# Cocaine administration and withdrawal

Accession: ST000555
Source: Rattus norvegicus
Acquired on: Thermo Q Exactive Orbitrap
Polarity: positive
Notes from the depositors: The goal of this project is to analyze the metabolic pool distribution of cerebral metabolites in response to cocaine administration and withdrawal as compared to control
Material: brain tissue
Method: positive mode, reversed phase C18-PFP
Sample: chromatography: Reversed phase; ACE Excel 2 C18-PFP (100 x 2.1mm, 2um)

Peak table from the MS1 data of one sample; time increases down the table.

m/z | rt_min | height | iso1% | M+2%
446.9 | 3.46 | 7.9e4 | - | -
352.2 | 3.46 | 4.3e4 | - | -
311.1 | 3.46 | 3.7e4 | - | -
800.2 | 3.46 | 3.7e4 | 66 | -
943.7 | 3.46 | 3.6e4 | - | -
997.7 | 3.46 | 3.1e4 | - | -
378.0 | 3.46 | 1.4e5 | - | -
657.5 | 3.46 | 1.2e5 | - | -
449.7 | 3.46 | 1.1e5 | 32 | -
598.9 | 3.46 | 9.5e4 | - | -
748.8 | 3.46 | 9.4e4 | - | -
310.0 | 3.46 | 8.7e4 | - | -
726.4 | 3.46 | 7.2e4 | 60 | -
607.9 | 3.46 | 6.4e4 | - | -
689.3 | 3.46 | 5.9e4 | 67 | -
647.3 | 3.46 | 5.0e4 | - | -
762.3 | 3.46 | 4.6e4 | 52 | -
316.0 | 3.46 | 4.6e4 | - | -
960.1 | 3.46 | 4.1e4 | - | -
581.0 | 3.46 | 3.9e4 | - | -
431.3 | 3.46 | 3.6e4 | 34 | -
437.9 | 3.46 | 3.4e4 | - | -
847.3 | 3.46 | 3.3e4 | - | -
794.1 | 3.46 | 3.1e4 | - | -
752.6 | 3.46 | 3.0e4 | - | -
134.2 | 3.47 | 1.2e5 | - | -
133.2 | 3.47 | 9.5e4 | - | -
271.0 | 3.47 | 8.5e4 | - | -
579.1 | 3.47 | 8.0e4 | 54 | -
605.8 | 3.47 | 7.4e4 | - | -
607.0 | 3.47 | 7.4e4 | - | -
313.0 | 3.47 | 6.0e4 | - | -
770.8 | 3.47 | 6.0e4 | - | -
425.2 | 3.47 | 5.6e4 | - | -
764.6 | 3.47 | 4.7e4 | - | -
772.7 | 3.47 | 4.3e4 | - | -
89.3 | 3.47 | 4.3e4 | - | -
272.1 | 3.47 | 4.0e4 | - | -
437.0 | 3.47 | 3.8e4 | - | -
332.1 | 3.47 | 3.8e4 | - | -
416.2 | 3.47 | 3.8e4 | - | -
843.1 | 3.47 | 3.7e4 | - | -
330.1 | 3.47 | 3.5e4 | - | -
744.3 | 3.47 | 3.4e4 | - | -
747.5 | 3.47 | 3.3e4 | - | -
803.9 | 3.47 | 3.3e4 | - | -
467.9 | 3.47 | 3.1e4 | - | -
600.9 | 3.47 | 3.0e4 | - | -
202.1 | 3.48 | 1.5e5 | - | -
448.8 | 3.48 | 1.4e5 | - | -
255.2 | 3.48 | 1.0e5 | - | -
766.6 | 3.48 | 9.8e4 | 57 | -
312.0 | 3.48 | 9.6e4 | - | -
602.8 | 3.48 | 9.2e4 | - | -
604.9 | 3.48 | 9.1e4 | - | -
152.2 | 3.48 | 8.8e4 | - | -
603.8 | 3.48 | 8.7e4 | - | -
241.0 | 3.48 | 8.4e4 | - | -
423.2 | 3.48 | 7.9e4 | - | -
415.1 | 3.48 | 7.2e4 | - | -
269.0 | 3.48 | 6.8e4 | - | -
756.2 | 3.48 | 6.2e4 | - | -
298.0 | 3.48 | 6.2e4 | - | -
897.6 | 3.48 | 6.1e4 | - | -
776.3 | 3.48 | 5.9e4 | - | -
735.1 | 3.48 | 5.7e4 | - | -
315.0 | 3.48 | 5.3e4 | - | -
881.7 | 3.48 | 5.3e4 | 74 | -
426.2 | 3.48 | 5.1e4 | - | -
331.0 | 3.48 | 5.1e4 | - | -
256.1 | 3.48 | 5.0e4 | - | -
381.6 | 3.48 | 4.9e4 | - | -
219.1 | 3.48 | 4.9e4 | - | -
427.2 | 3.48 | 4.8e4 | - | -
296.2 | 3.48 | 4.6e4 | - | -
610.9 | 3.48 | 4.5e4 | - | -
450.6 | 3.48 | 3.9e4 | - | -
735.6 | 3.48 | 3.9e4 | - | -
602.0 | 3.48 | 3.8e4 | - | -
741.6 | 3.48 | 3.8e4 | 68 | -
683.4 | 3.48 | 3.8e4 | - | -
611.8 | 3.48 | 3.8e4 | - | -
832.4 | 3.48 | 3.7e4 | 42 | -
797.9 | 3.48 | 3.7e4 | - | -
745.3 | 3.48 | 3.5e4 | - | -
468.5 | 3.48 | 3.4e4 | - | -
875.1 | 3.48 | 3.3e4 | 83 | -
375.3 | 3.48 | 3.3e4 | - | -
720.1 | 3.48 | 3.2e4 | - | -
297.1 | 3.48 | 3.2e4 | - | -
564.2 | 3.48 | 3.2e4 | - | -
830.3 | 3.48 | 3.2e4 | - | -
745.9 | 3.48 | 3.1e4 | - | -
576.3 | 3.48 | 3.0e4 | - | -
739.7 | 3.48 | 3.0e4 | - | -
446.0 | 3.49 | 1.1e5 | - | -
179.2 | 3.49 | 1.1e5 | - | -
593.1 | 3.49 | 6.9e4 | - | -
215.2 | 3.49 | 6.5e4 | - | -
424.2 | 3.49 | 5.9e4 | - | -
